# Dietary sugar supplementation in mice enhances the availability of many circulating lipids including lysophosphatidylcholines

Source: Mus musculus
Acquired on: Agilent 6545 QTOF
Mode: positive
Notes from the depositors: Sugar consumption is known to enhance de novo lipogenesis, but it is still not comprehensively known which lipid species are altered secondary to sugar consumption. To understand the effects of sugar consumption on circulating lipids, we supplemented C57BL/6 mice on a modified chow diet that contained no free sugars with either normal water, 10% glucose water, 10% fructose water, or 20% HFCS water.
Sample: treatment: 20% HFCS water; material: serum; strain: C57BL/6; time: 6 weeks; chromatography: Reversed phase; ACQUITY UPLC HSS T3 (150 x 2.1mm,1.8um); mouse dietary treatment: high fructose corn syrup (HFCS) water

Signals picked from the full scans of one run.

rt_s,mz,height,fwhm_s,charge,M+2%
1339,966.8,1.0e3,9,1,-
1339,197.1,5.7e2,5,-,-
1339,822.7,4.1e2,5,-,-
1339,896.7,3.4e2,4,-,-
1340,839.7,1.2e3,5,1,-
1340,833.6,9.2e2,6,1,-
1340,788.7,9.1e2,3,-,-
1340,671.6,4.4e2,3,-,-
1340,284.3,4.2e2,4,-,-
1340,711.6,3.8e2,5,-,-
1341,709.6,9.6e2,6,1,-
1341,853.7,5.2e2,6,-,-
1341,319.2,3.4e2,3,-,-
1342,789.7,6.1e2,6,-,-
1342,654.6,4.1e2,5,-,-
1345,216.9,3.6e2,4,-,-
1346,921.7,4.5e2,7,-,-
1346,713.6,3.4e2,2,-,-
1347,916.7,4.3e2,6,-,-
1347,1013.7,4.3e2,7,1,-
1348,997.7,1.5e3,6,1,-
1349,1062.8,5.3e2,4,1,-
1349,370.4,3.8e2,5,-,-
1350,992.8,1.8e3,6,1,24
1350,663.6,8.5e2,3,1,-
1350,757.6,5.1e2,5,-,-
1350,764.7,2.0e3,6,1,16
1350,1008.3,1.5e3,6,1,-
1350,1007.3,1.3e3,6,-,-
1350,999.7,4.3e2,5,-,-
1350,277.2,3.5e2,4,-,-
1351,685.6,1.3e3,6,1,-
1351,775.7,5.3e2,5,-,-
1351,710.6,3.9e2,6,-,-
1352,295.2,5.1e2,6,-,-
1352,892.5,5.0e2,92,-,-
1352,735.6,4.0e2,5,1,-
1352,687.6,5.1e2,8,-,-
1352,216.9,3.3e2,9,-,-
1353,963.7,3.5e2,8,-,-
1353,1012.8,4.3e2,8,-,-
1353,792.6,3.6e2,8,-,-
1354,947.7,1.4e3,9,1,-
1354,1013.8,4.7e2,8,-,-
1354,942.8,1.6e3,8,1,-
1354,529.5,7.1e2,5,-,-
1355,893.7,5.3e2,5,-,-
1355,697.6,3.9e2,3,-,-
1356,776.6,4.0e2,9,-,-
1357,689.6,4.9e2,10,-,-
1357,283.3,9.2e2,24,-,-
1357,711.6,5.1e2,8,-,-
1360,383.3,5.8e2,6,-,-
1361,897.7,8.4e2,12,1,-
1361,892.7,1.2e3,13,1,-
1361,748.5,3.6e2,26,-,-
1362,962.8,4.1e2,12,1,-
1362,996.8,3.6e2,2,-,-
1363,989.7,9.2e2,6,1,-
1363,1053.9,4.9e2,4,-,-
1363,1052.9,4.4e2,7,-,-
1364,1038.9,1.3e3,6,1,-
1364,996.8,5.4e2,4,-,-
1364,776.7,4.2e2,4,-,-
1364,936.6,3.8e2,14,-,-
1365,733.6,5.3e2,4,-,-
1365,730.6,4.5e2,9,1,-
1365,478.4,3.5e2,4,-,-
1366,939.7,6.2e2,7,1,-
1366,988.8,1.3e3,7,1,25
1366,1002.8,4.5e2,7,1,-
1367,766.7,1.1e3,5,1,-
1368,752.7,1.9e3,6,1,21
1368,440.4,4.0e2,12,-,-
1369,965.7,7.4e2,11,-,-
1369,687.6,6.7e2,7,-,-
1370,735.6,4.2e2,9,-,-
1370,800.7,4.1e2,11,1,-
1371,966.7,4.3e2,10,-,-
1371,736.6,4.1e2,10,-,-
1372,1052.9,3.2e2,3,-,-
1372,1081.3,1.1e3,4,-,-
1372,1015.7,7.8e2,5,1,-
1372,1038.9,7.7e2,5,-,-
1372,1021.8,6.0e2,5,1,-
1372,1040.9,3.8e2,6,-,-
1373,1064.9,1.8e3,5,1,-
1373,1082.3,1.3e3,5,1,-
1373,1016.7,7.2e2,4,1,-
1373,529.4,3.3e2,6,-,-
1373,1014.9,1.8e3,9,1,-
1373,1078.9,6.6e2,5,1,-
1373,1028.9,6.3e2,10,-,-
1373,842.7,4.7e2,17,-,-
1373,1059.3,3.8e2,3,-,-
1375,616.5,5.6e2,300,-,-
1375,1029.9,4.8e2,16,-,-
1375,812.6,3.4e2,4,-,-
1376,906.8,6.3e2,6,1,-
1376,515.4,4.7e2,18,-,-
1376,873.7,7.5e2,10,1,-
1376,862.8,3.8e2,11,-,-
1377,938.8,6.4e2,10,-,-
1377,487.4,3.6e2,19,-,-
1377,792.7,6.5e2,8,-,-
1377,888.8,6.1e2,13,1,-
1378,818.7,1.3e3,11,1,-
1378,868.7,1.6e3,10,1,-
1378,283.3,9.2e2,13,-,-
1378,849.7,9.0e2,2,-,-
1378,823.7,7.3e2,6,1,-
1378,939.8,4.7e2,11,-,-
1379,711.6,5.8e2,9,-,-
1379,915.7,5.6e2,11,1,-
1379,900.7,2.0e3,12,-,-
1379,965.8,1.4e3,3,-,-
1379,991.8,1.0e3,2,1,-
1379,978.8,7.7e2,5,-,-
1380,793.7,3.8e2,7,-,-
1380,367.3,8.3e2,4,-,-
1380,767.6,4.8e2,11,-,-
1381,849.7,1.2e3,6,1,-
1381,778.7,3.3e2,7,-,-
1381,914.8,1.4e3,10,1,-
1382,790.7,4.0e2,8,-,-
1382,776.7,1.3e3,8,1,-
1382,1028.9,4.4e2,5,-,-
1383,978.8,8.4e2,3,-,-
1383,501.4,5.8e2,38,-,-
1383,929.8,3.9e2,5,-,-
1383,1001.8,3.4e2,3,-,-
1383,997.8,1.2e3,6,-,-
1383,1054.9,8.4e2,5,1,-
1383,706.6,5.9e2,10,1,-
1384,762.6,8.6e2,11,1,-
1384,515.4,5.7e2,27,-,-
1384,956.9,4.0e2,9,-,-
1385,736.7,5.4e2,4,1,-
1385,780.7,4.9e2,11,-,-
1385,891.7,3.7e2,6,-,-
1385,657.5,3.6e2,4,-,-
1385,722.6,1.9e3,5,1,16
1385,978.8,1.2e3,5,1,-
1385,954.8,1.2e3,6,-,-
1385,283.3,7.3e2,2,-,-
1386,440.4,3.9e2,12,-,-
1386,967.8,1.6e3,3,-,-
1386,880.7,1.3e3,4,1,-
1386,951.8,6.3e2,3,1,-
1386,984.7,3.3e2,5,-,-
1387,885.7,3.4e2,3,-,-
1387,980.9,9.9e2,4,-,-
1387,955.9,7.7e2,7,-,-
1388,983.7,4.3e2,5,-,-
1388,962.8,3.8e2,4,-,-
1388,941.7,1.4e3,6,1,-
1388,1022.8,5.0e2,5,1,-
1388,993.7,4.6e2,11,1,-
1388,1019.8,3.9e2,5,-,-
1389,1128.3,1.7e3,5,1,-
1389,908.8,6.4e2,9,-,-
1389,1133.3,3.9e2,4,-,-
1389,961.8,3.3e2,5,-,-
1389,1155.3,9.5e2,5,1,-
1389,955.8,9.2e2,3,-,-
1389,932.8,7.5e2,18,1,-
1389,1010.7,5.6e2,7,1,-
1389,976.8,5.1e2,7,-,-
1389,832.7,4.4e2,2,-,-
1389,908.6,3.1e2,8,-,-
1390,283.3,9.7e2,5,-,-
1390,806.7,6.3e2,11,1,-
1390,752.7,1.1e3,3,-,-
1390,902.8,3.5e2,8,-,-
1391,1036.7,4.2e2,5,1,-
1391,934.8,3.8e2,5,-,-
1391,849.7,3.3e2,5,-,-
1391,987.8,3.2e2,5,-,-
1391,832.7,6.2e2,5,1,-
1391,744.5,3.8e2,3,-,-
1392,968.7,7.4e2,8,1,-
1392,687.6,4.7e2,3,-,-
1392,752.7,1.5e3,4,1,-
1393,766.7,7.6e2,5,-,-
1393,770.7,5.7e2,5,-,-
1394,858.8,1.2e3,6,1,-
1394,955.9,7.9e2,8,-,-
1394,891.7,3.5e2,3,-,-
1395,808.7,9.0e2,8,1,-
1395,370.4,6.9e2,12,-,-
1395,744.6,6.8e2,4,-,-
1395,929.8,5.2e2,4,-,-
1395,700.6,4.8e2,5,-,-
1395,864.6,3.8e2,3,-,-
1395,863.7,4.2e2,4,-,-
1395,478.4,3.1e2,15,-,-
1396,529.4,3.7e2,6,-,-
1396,369.4,2.0e3,17,-,-
1396,924.8,1.7e3,4,-,-
1396,743.6,1.5e3,6,1,-
1396,952.8,5.5e2,7,1,-
1397,908.8,1.5e3,5,1,-
1397,283.3,9.2e2,6,-,-
1397,913.7,5.9e2,4,-,-
1397,799.7,3.8e2,6,-,-
1397,882.8,8.7e2,5,1,-
1397,979.8,4.4e2,10,-,-
1397,487.4,4.3e2,15,-,-
1397,887.7,3.6e2,3,-,-
1397,832.7,3.4e2,2,-,-
1398,864.8,8.4e2,4,1,-
1398,794.7,1.6e3,6,1,-
1398,283.3,8.3e2,5,-,-
1398,484.4,5.2e2,112,-,-
1398,768.7,4.6e2,12,-,-
1398,995.8,3.2e2,5,-,-
1399,917.7,6.9e2,7,-,-
1400,825.7,1.9e3,5,1,15
1400,934.8,1.4e3,5,1,-
1400,998.8,7.8e2,7,1,-
1400,981.9,2.0e3,7,-,-
1400,904.8,1.4e3,6,-,-
1400,986.7,5.5e2,6,1,-
1400,930.8,4.4e2,6,-,-
1400,792.6,3.2e2,7,-,-
1401,906.8,3.7e2,4,-,-
1401,977.8,9.2e2,7,-,-
1401,1056.9,4.0e2,7,-,-
1401,1012.7,3.2e2,6,-,-
1402,1000.8,4.5e2,6,-,-
1402,995.9,5.3e2,7,-,-
1403,1043.9,8.0e2,8,-,-
1403,867.7,5.3e2,6,1,-
1403,893.7,7.1e2,3,-,-
1403,1229.3,6.7e2,4,-,-
1404,1232.3,5.9e2,4,1,-
1404,903.8,3.7e2,6,-,-
1404,1202.3,1.3e3,4,1,-
1404,1230.3,8.4e2,5,1,-
1404,936.7,5.9e2,7,-,-
1405,929.8,8.9e2,6,-,-
1405,894.7,7.5e2,5,1,-
1405,914.8,5.2e2,5,1,-
1405,573.5,4.5e2,4,-,-
1405,1042.9,9.4e2,8,-,-
1405,945.7,7.9e2,11,1,-
1405,575.5,7.1e2,7,-,-
1405,962.7,6.5e2,5,1,-
1405,935.9,4.5e2,3,-,-
1405,859.8,3.7e2,3,-,-
1406,601.5,4.5e2,6,-,-
1406,852.8,3.3e2,6,-,-
1406,928.8,1.3e3,7,-,-
1406,884.8,9.9e2,6,1,-
1406,954.8,7.8e2,9,-,-
1407,782.7,5.5e2,10,1,-
1407,934.9,4.2e2,4,-,-
1407,1021.9,8.3e2,3,1,-
1407,985.9,4.4e2,4,-,-
1407,784.7,3.8e2,8,-,-
1408,952.8,9.9e2,3,-,-
1408,996.8,3.9e2,5,-,-
1408,985.7,3.3e2,8,-,-
1408,980.9,1.6e3,4,-,-
1408,943.7,1.1e3,6,-,-
1408,714.6,8.7e2,11,1,-
1408,964.8,5.2e2,7,1,-
1409,955.9,5.6e2,6,-,-
1409,755.7,4.0e2,4,-,-
1409,978.8,9.4e2,6,1,-
1409,938.8,4.2e2,4,-,-
1409,370.4,3.9e2,8,-,-
1409,986.7,3.6e2,4,-,-
1410,878.8,8.6e2,6,-,-
1410,1004.9,8.0e2,5,1,-
1410,944.7,7.9e2,6,-,-
1410,283.3,7.7e2,2,-,-
1410,577.5,5.7e2,4,-,-
1410,429.4,4.8e2,22,-,-
1410,603.5,4.1e2,5,-,-
1410,936.8,1.3e3,5,-,-
1410,1012.7,7.2e2,6,1,-
1410,754.7,6.9e2,6,-,-
1411,808.7,1.5e3,6,1,-
1411,879.8,5.3e2,8,-,-
1411,478.4,4.4e2,8,-,-
1412,283.3,7.0e2,2,-,-
1412,990.8,3.8e2,5,-,-
1412,1058.9,3.7e2,6,-,-
1412,904.8,1.8e3,6,1,-
1412,971.7,5.7e2,14,-,-
1412,1038.7,4.1e2,5,1,-
1412,1011.7,4.0e2,5,-,-
1412,792.6,3.3e2,10,-,-
1413,1044.9,8.2e2,8,1,-
1413,1126.0,3.6e2,2,-,-
1413,996.9,8.4e2,6,-,-
1413,338.3,5.6e2,88,-,-
1414,283.3,1.2e3,3,-,-
1414,865.7,1.2e3,5,1,-
1414,256.3,8.6e2,30,-,-
1414,528.6,5.1e2,4,-,-
1414,487.4,3.8e2,10,-,-
1414,839.7,5.5e2,5,1,-
1415,957.9,2.1e3,3,-,-
1415,997.8,5.8e2,9,-,-
1415,515.4,4.8e2,12,-,-
1415,1046.9,3.5e2,5,-,-
1416,1277.4,1.3e3,4,1,-
1416,1276.4,9.3e2,4,-,-
1416,891.7,7.1e2,5,1,-
1416,1303.4,6.5e2,5,1,-
1416,1014.7,4.5e2,5,-,-
1416,962.7,3.6e2,3,-,-
1417,957.9,1.7e3,2,-,-
1417,945.7,7.1e2,6,1,-
1417,920.7,4.7e2,19,-,-
1417,939.8,4.3e2,5,1,-
1417,936.8,1.3e3,4,-,-
1417,980.9,8.2e2,4,-,-
1417,283.3,7.6e2,3,-,-
1417,1000.8,6.4e2,6,1,-
1417,988.7,6.0e2,5,1,-
1417,284.3,5.2e2,61,-,-
1417,965.8,3.9e2,6,-,-
1418,955.9,4.2e2,5,-,-
1418,440.4,4.6e2,55,-,-
1419,796.7,1.2e3,6,-,-
1419,866.8,6.9e2,6,1,-
1419,827.7,8.4e2,4,1,-
1419,686.6,7.6e2,5,1,-
1419,478.4,3.4e2,5,-,-
1420,936.8,1.8e3,2,1,22
1420,797.7,8.0e2,6,-,-
1420,948.8,7.6e2,2,-,-
1421,906.8,2.0e3,5,1,23
1421,1157.0,1.1e3,4,1,-
1421,1055.9,9.3e2,4,1,-
1421,962.8,6.8e2,7,1,-
1421,890.8,5.5e2,5,-,-
1421,869.7,5.1e2,5,-,-
1421,549.5,1.3e3,4,1,-
1422,905.8,1.2e3,7,-,-
1422,896.7,6.4e2,8,1,-
1423,551.5,3.5e2,3,-,-
1424,915.8,1.4e3,5,1,-
1425,941.8,6.6e2,9,-,-
1425,603.5,1.7e3,7,1,-
1425,895.7,1.1e3,9,-,-
1425,857.8,5.2e2,4,-,-
1426,1350.4,9.6e2,4,1,-
1426,947.7,5.1e2,21,-,-
1426,938.8,4.7e2,9,-,-
1426,1377.4,3.4e2,3,1,-
1426,700.6,3.1e2,3,-,-
1426,912.8,1.2e3,14,-,-
1426,836.8,9.7e2,3,-,-
1427,716.6,5.1e2,6,-,-
1427,883.8,3.5e2,4,-,-
1427,792.6,3.3e2,4,-,-
1427,956.9,1.6e3,2,-,-
1427,938.8,5.3e2,13,1,-
1427,1379.4,4.8e2,3,1,-
1427,284.3,4.3e2,13,-,-
1427,908.7,3.2e2,5,-,-
1428,913.8,7.8e2,9,-,-
1428,283.3,7.7e2,2,-,-
1428,921.7,7.7e2,12,-,-
1428,936.9,4.0e2,2,-,-
1429,964.7,4.2e2,11,1,-
1429,981.8,5.4e2,4,-,-
1430,908.8,4.4e2,13,-,-
1430,955.8,2.0e3,4,-,-
1430,810.8,1.5e3,5,1,22
1430,1034.9,1.2e3,5,1,-
1430,1046.9,8.6e2,5,1,-
1430,283.3,8.0e2,4,-,-
1430,880.8,7.4e2,6,-,-
1431,501.4,5.1e2,12,-,-
1431,338.3,4.5e2,12,-,-
1431,487.4,4.2e2,5,-,-
1432,867.7,2.1e3,5,1,20
1432,727.6,1.2e3,6,-,-
1432,957.8,1.0e3,8,-,-
1432,841.7,8.4e2,5,1,-
1432,891.8,7.5e2,6,-,-
1432,515.4,5.1e2,7,-,-
1432,990.7,3.8e2,8,-,-
1433,999.9,1.1e3,4,-,-
1433,381.4,1.1e3,6,-,-
1433,760.5,4.0e2,9,-,-
1433,529.4,3.2e2,9,-,-
1434,728.6,4.8e2,4,-,-
1434,1016.8,4.2e2,4,-,-
1434,662.6,3.8e2,4,-,-
1434,936.6,3.5e2,10,-,-
1434,968.9,3.3e2,3,-,-
1434,1048.9,4.6e2,9,-,-
1434,482.4,3.2e2,4,-,-
1435,979.8,1.1e3,8,1,-
